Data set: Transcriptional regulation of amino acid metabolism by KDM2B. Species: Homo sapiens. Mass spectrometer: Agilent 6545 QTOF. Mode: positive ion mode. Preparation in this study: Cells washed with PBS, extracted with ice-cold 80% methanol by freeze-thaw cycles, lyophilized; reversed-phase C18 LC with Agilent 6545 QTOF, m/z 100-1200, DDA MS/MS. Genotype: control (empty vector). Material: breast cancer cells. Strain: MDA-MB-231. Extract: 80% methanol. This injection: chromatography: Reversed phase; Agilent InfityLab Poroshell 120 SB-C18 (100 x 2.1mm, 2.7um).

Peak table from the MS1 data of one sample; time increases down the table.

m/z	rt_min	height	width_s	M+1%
367.1333	2.20	5.4e5	4	17
194.1170	2.20	3.9e5	31	-
277.0842	2.20	3.6e5	4	11
221.1485	2.20	3.0e5	21	-
118.9789	2.20	2.8e5	31	-
295.0947	2.20	2.2e5	4	-
173.0282	2.20	2.2e5	6	-
205.1179	2.20	2.1e5	4	-
143.1064	2.20	1.7e5	15	-
265.1385	2.22	8.5e5	4	10
242.0627	2.22	3.9e5	6	11
89.0713	2.22	2.5e5	6	-
254.1125	2.22	2.4e5	5	-
350.1550	2.23	1.8e5	4	-
185.1640	2.25	8.5e5	6	12
371.1441	2.25	2.8e5	4	-
327.0792	2.26	5.9e5	5	15
269.1598	2.26	3.4e5	3	-
241.1539	2.26	2.7e5	31	-
199.1799	2.26	2.2e5	71	-
342.0717	2.27	6.4e5	4	-
282.0049	2.27	6.1e5	6	-
313.0237	2.27	4.5e5	7	14
227.1380	2.27	4.1e5	6	-
689.0750	2.27	3.2e5	6	24
208.0631	2.27	2.0e5	7	-
357.1647	2.27	1.6e5	6	-
163.1324	2.27	1.5e5	27	-
121.0647	2.28	7.6e5	4	-
266.0327	2.28	5.1e5	6	10
192.0601	2.28	3.4e5	3	-
586.1530	2.28	3.4e5	10	31
462.0702	2.28	3.0e5	5	-
284.0053	2.28	2.3e5	5	-
202.0629	2.28	2.3e5	3	-
109.0649	2.28	2.3e5	5	-
415.1386	2.28	2.2e5	4	-
213.1229	2.28	2.1e5	12	-
151.0750	2.28	1.6e5	75	-
375.2226	2.28	1.6e5	3	-
741.9868	2.28	1.6e5	6	25
463.0773	2.28	1.5e5	5	-
477.1461	2.29	3.5e5	4	24
407.1097	2.29	2.9e5	5	21
107.0491	2.29	2.8e5	6	-
226.0446	2.29	2.4e5	6	-
318.0541	2.29	2.1e5	4	-
423.1052	2.29	1.9e5	4	-
203.2220	2.29	1.7e5	5	-
189.1230	2.30	2.7e5	6	-
161.9808	2.30	1.8e5	11	-
299.0075	2.30	1.5e5	6	-
262.0371	2.31	4.2e5	6	-
366.1315	2.31	4.0e5	4	15
162.9683	2.31	2.2e5	55	-
352.1164	2.33	5.4e5	5	15
247.1282	2.33	4.1e5	5	13
360.0824	2.34	4.5e5	6	-
775.2097	2.34	4.1e5	6	32
260.1600	2.34	3.9e5	3	-
313.1385	2.34	2.6e5	4	10
405.1426	2.35	3.3e5	5	14
104.0707	2.35	2.4e5	9	-
246.1440	2.35	1.8e5	5	-
177.1230	2.36	9.5e5	5	9
114.0549	2.36	6.4e5	6	-
154.0470	2.37	9.1e5	5	-
259.0917	2.37	3.3e5	5	-
86.0604	2.38	3.8e5	17	-
144.0653	2.41	1.1e6	8	-
323.0628	2.41	1.8e5	4	-
190.9994	2.41	1.8e5	6	-
120.9807	2.43	4.2e5	92	-
437.1325	2.43	2.0e5	5	18
136.9528	2.45	3.6e5	70	-
233.1128	2.45	2.3e5	4	-
148.9757	2.45	1.8e5	12	-
167.9712	2.48	4.7e5	108	-
162.0757	2.48	2.7e5	5	-
219.1335	2.49	4.4e5	4	-
125.0709	2.50	1.3e6	10	-
177.0421	2.50	9.3e5	12	-
247.1283	2.50	6.6e5	5	14
260.1599	2.50	5.5e5	4	11
173.0283	2.50	3.3e5	13	-
195.0526	2.50	2.8e5	12	-
156.0650	2.50	2.7e5	3	-
237.0863	2.50	1.9e5	4	-
180.1013	2.52	5.3e5	6	-
108.0445	2.52	2.6e5	7	-
305.1698	2.52	1.9e5	3	-
176.0371	2.53	1.0e6	7	-
323.0899	2.53	1.7e5	6	-
184.0727	2.53	1.6e5	28	-
311.1233	2.54	3.8e5	4	17
277.0236	2.54	2.6e5	8	-
362.1128	2.55	4.9e5	5	-
285.1775	2.55	4.3e5	4	-
639.0956	2.55	2.7e5	6	-
363.1204	2.55	2.1e5	4	-
